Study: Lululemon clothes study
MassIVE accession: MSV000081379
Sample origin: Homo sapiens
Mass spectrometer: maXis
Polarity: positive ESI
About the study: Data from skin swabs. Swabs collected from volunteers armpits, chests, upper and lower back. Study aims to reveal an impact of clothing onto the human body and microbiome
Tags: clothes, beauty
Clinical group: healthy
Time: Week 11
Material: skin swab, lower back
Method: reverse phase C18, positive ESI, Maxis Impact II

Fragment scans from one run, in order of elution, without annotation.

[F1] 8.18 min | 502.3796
**DOMINANT (>50%)** 117.091 / 175.134
**MAJOR (15-50%)** 115.111 / 173.154 / 233.175
**MINOR (4-15%)** 291.214 / 499.402 / 176.137 / 231.199 / 118.098 / 115.075 / 500.400 / 101.096 / 158.126 / 99.082 / 116.114 / 133.087 / 81.070

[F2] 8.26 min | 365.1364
**DOMINANT (>50%)** 365.136
**MAJOR (15-50%)** 346.236 / 225.119 / 115.107 / 325.817 / 345.206 / 257.186 / 301.295 / 173.132
**MINOR (4-15%)** 209.080

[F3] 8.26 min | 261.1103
**DOMINANT (>50%)** 261.112
**MAJOR (15-50%)** 101.059 / 123.117 / 243.164
**MINOR (4-15%)** 225.164

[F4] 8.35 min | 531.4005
**DOMINANT (>50%)** 117.091 / 175.133 / 115.112
**MAJOR (15-50%)** 173.154 / 233.176 / 291.216
**MINOR (4-15%)** 115.074 / 174.158 / 234.176 / 101.097 / 176.138 / 135.102 / 231.156 / 349.261 / 118.096 / 116.118 / 292.215 / 231.199

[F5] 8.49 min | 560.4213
**DOMINANT (>50%)** 117.092 / 175.134 / 115.112 / 173.154
**MAJOR (15-50%)** 233.176
**MINOR (4-15%)** 291.219 / 176.138 / 101.097 / 231.194 / 407.307 / 115.076 / 174.160 / 349.260 / 87.042 / 118.094 / 135.102 / 309.226 / 234.179

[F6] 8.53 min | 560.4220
**DOMINANT (>50%)** 117.092 / 175.133 / 115.112 / 173.154
**MAJOR (15-50%)** 233.175
**MINOR (4-15%)** 231.196 / 115.075 / 291.216 / 101.097 / 349.259 / 118.096 / 99.082 / 174.158 / 176.136 / 116.115 / 425.306 / 407.292 / 157.119

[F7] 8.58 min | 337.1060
**DOMINANT (>50%)** 337.107
**MAJOR (15-50%)** 125.087 / 203.159 / 335.182 / 335.218
**MINOR (4-15%)** 207.120 / 161.076

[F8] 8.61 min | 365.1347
**DOMINANT (>50%)** 365.133
**MAJOR (15-50%)** 117.090 / 347.169 / 362.106
**MINOR (4-15%)** 363.213 / 327.230 / 347.303 / 342.915 / 299.052

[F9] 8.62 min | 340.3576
**DOMINANT (>50%)** 340.358
**MINOR (4-15%)** 240.228 / 338.354 / 188.032 / 163.015 / 203.082 / 262.983 / 307.200 / 338.101
**TRACE (<4%)** 303.327 / 323.237 / 302.052

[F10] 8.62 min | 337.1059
**DOMINANT (>50%)** 337.103
**MAJOR (15-50%)** 319.285 / 274.153 / 335.218 / 255.149
**MINOR (4-15%)** 335.185 / 335.036 / 277.023

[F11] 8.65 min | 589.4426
**DOMINANT (>50%)** 117.091 / 173.153 / 115.112 / 175.132
**MAJOR (15-50%)** 233.174 / 349.261 / 231.194 / 101.099 / 173.122
**MINOR (4-15%)** 115.074 / 174.158 / 291.220 / 234.175 / 99.080 / 587.542 / 116.116 / 97.069 / 292.226

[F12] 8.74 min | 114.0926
**DOMINANT (>50%)** 114.091
**MAJOR (15-50%)** 114.028
**MINOR (4-15%)** 114.392

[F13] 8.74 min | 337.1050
**DOMINANT (>50%)** 337.103
**MINOR (4-15%)** 335.121 / 335.201 / 130.065 / 335.164 / 181.080

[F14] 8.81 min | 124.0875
**DOMINANT (>50%)** 124.088
**MINOR (4-15%)** 103.206

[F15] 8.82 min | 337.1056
**DOMINANT (>50%)** 337.107
**MAJOR (15-50%)** 95.080 / 317.204
**MINOR (4-15%)** 335.132 / 334.196 / 80.035

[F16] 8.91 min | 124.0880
**DOMINANT (>50%)** 124.089
**TRACE (<4%)** 101.263 / 113.555

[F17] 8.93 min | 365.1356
**DOMINANT (>50%)** 365.134
**MAJOR (15-50%)** 349.255 / 351.230 / 208.893 / 262.219 / 211.077 / 189.047 / 175.111 / 349.366 / 179.967 / 225.113
**MINOR (4-15%)** 333.926 / 101.057 / 190.903 / 335.081 / 339.965

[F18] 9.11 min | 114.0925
**DOMINANT (>50%)** 114.092
**MINOR (4-15%)** 100.653

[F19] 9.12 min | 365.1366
**DOMINANT (>50%)** 365.133
**MAJOR (15-50%)** 139.052 / 333.828 / 115.114 / 133.094 / 168.916 / 363.205
**MINOR (4-15%)** 203.057 / 347.197

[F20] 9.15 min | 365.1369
**DOMINANT (>50%)** 365.137
**MAJOR (15-50%)** 320.044 / 109.090 / 290.278 / 347.311 / 363.210
**MINOR (4-15%)** 191.021

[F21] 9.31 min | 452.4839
**DOMINANT (>50%)** 452.485
**MINOR (4-15%)** 190.904 / 390.938 / 101.065 / 211.229 / 256.246 / 368.400 / 200.199 / 228.124 / 308.848 / 257.274 / 367.868 / 285.293 / 228.238 / 283.151 / 361.389 / 397.196 / 411.165

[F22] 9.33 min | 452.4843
**DOMINANT (>50%)** 452.484
**MAJOR (15-50%)** 284.294
**MINOR (4-15%)** 238.126 / 435.375 / 256.259 / 302.829 / 415.317 / 327.152 / 283.120 / 273.986 / 413.266 / 298.306
**TRACE (<4%)** 130.964 / 256.724 / 279.929

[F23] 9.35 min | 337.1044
**DOMINANT (>50%)** 337.107
**MAJOR (15-50%)** 169.046 / 213.108
**MINOR (4-15%)** 335.201 / 227.218

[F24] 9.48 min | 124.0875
**DOMINANT (>50%)** 124.087
**MINOR (4-15%)** 83.065

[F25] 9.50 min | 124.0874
**DOMINANT (>50%)** 124.088
**MAJOR (15-50%)** 123.091
**MINOR (4-15%)** 123.798 / 124.315 / 124.353

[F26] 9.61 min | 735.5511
**DOMINANT (>50%)** 115.111 / 173.152 / 117.092 / 233.173
**MAJOR (15-50%)** 175.131 / 698.475 / 706.175 / 349.251 / 291.215 / 608.758 / 368.763 / 289.205 / 541.397 / 407.305 / 190.159 / 212.186 / 543.379 / 552.374

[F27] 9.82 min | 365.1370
**DOMINANT (>50%)** 365.133
**MAJOR (15-50%)** 115.111 / 306.177
**MINOR (4-15%)** 363.209 / 243.070

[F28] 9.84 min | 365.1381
**DOMINANT (>50%)** 365.134
**MAJOR (15-50%)** 199.066 / 240.225 / 243.099 / 349.253 / 117.089 / 237.115
**MINOR (4-15%)** 295.234 / 198.852 / 317.182 / 139.038 / 319.687 / 363.182 / 237.216 / 363.216

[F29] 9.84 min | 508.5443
**DOMINANT (>50%)** 508.546
**MAJOR (15-50%)** 142.936
**MINOR (4-15%)** 256.262 / 257.259 / 160.947 / 285.297 / 425.013 / 506.567 / 451.005 / 284.293 / 480.995 / 486.672 / 232.920 / 282.177 / 506.441 / 286.975 / 336.817 / 494.382

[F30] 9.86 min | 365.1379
**DOMINANT (>50%)** 365.135
**MINOR (4-15%)** 90.973 / 196.869 / 158.965 / 363.183 / 267.126 / 323.967 / 349.257 / 307.217 / 155.102 / 184.886 / 226.950 / 305.126 / 347.184
**TRACE (<4%)** 362.928 / 256.123

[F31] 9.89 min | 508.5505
**DOMINANT (>50%)** 508.544
**MINOR (4-15%)** 284.255 / 142.940 / 267.162 / 467.521 / 426.793 / 506.556 / 337.106 / 437.282 / 221.111 / 256.280 / 387.960 / 221.082 / 241.149 / 267.217 / 396.963 / 186.185 / 371.802

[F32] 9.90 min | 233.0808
**DOMINANT (>50%)** 233.077
**MAJOR (15-50%)** 189.088
**MINOR (4-15%)** 193.107

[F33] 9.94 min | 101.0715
**DOMINANT (>50%)** 101.071
**MAJOR (15-50%)** 101.016 / 101.108
**MINOR (4-15%)** 101.036

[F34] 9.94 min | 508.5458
**DOMINANT (>50%)** 142.935 / 160.954 / 216.926 / 111.129
**MAJOR (15-50%)** 215.258 / 234.056 / 142.913 / 284.333 / 305.186 / 506.482 / 256.251 / 298.333 / 263.251 / 426.814 / 342.775 / 498.025 / 344.170 / 471.811

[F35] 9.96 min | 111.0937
**DOMINANT (>50%)** 111.092
**MINOR (4-15%)** 95.060

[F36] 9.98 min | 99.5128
**DOMINANT (>50%)** 97.008
**MAJOR (15-50%)** 88.992 / 79.017 / 78.001 / 97.082 / 98.007 / 79.996 / 74.938
**MINOR (4-15%)** 97.958

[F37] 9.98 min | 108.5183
**DOMINANT (>50%)** 98.013 / 100.013
**MAJOR (15-50%)** 90.949 / 78.998 / 97.012 / 87.006 / 89.964 / 98.961

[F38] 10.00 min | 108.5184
**DOMINANT (>50%)** 98.015 / 87.004 / 100.013
**MAJOR (15-50%)** 89.958 / 97.012 / 101.007 / 90.945 / 106.017 / 98.967 / 89.012 / 93.932
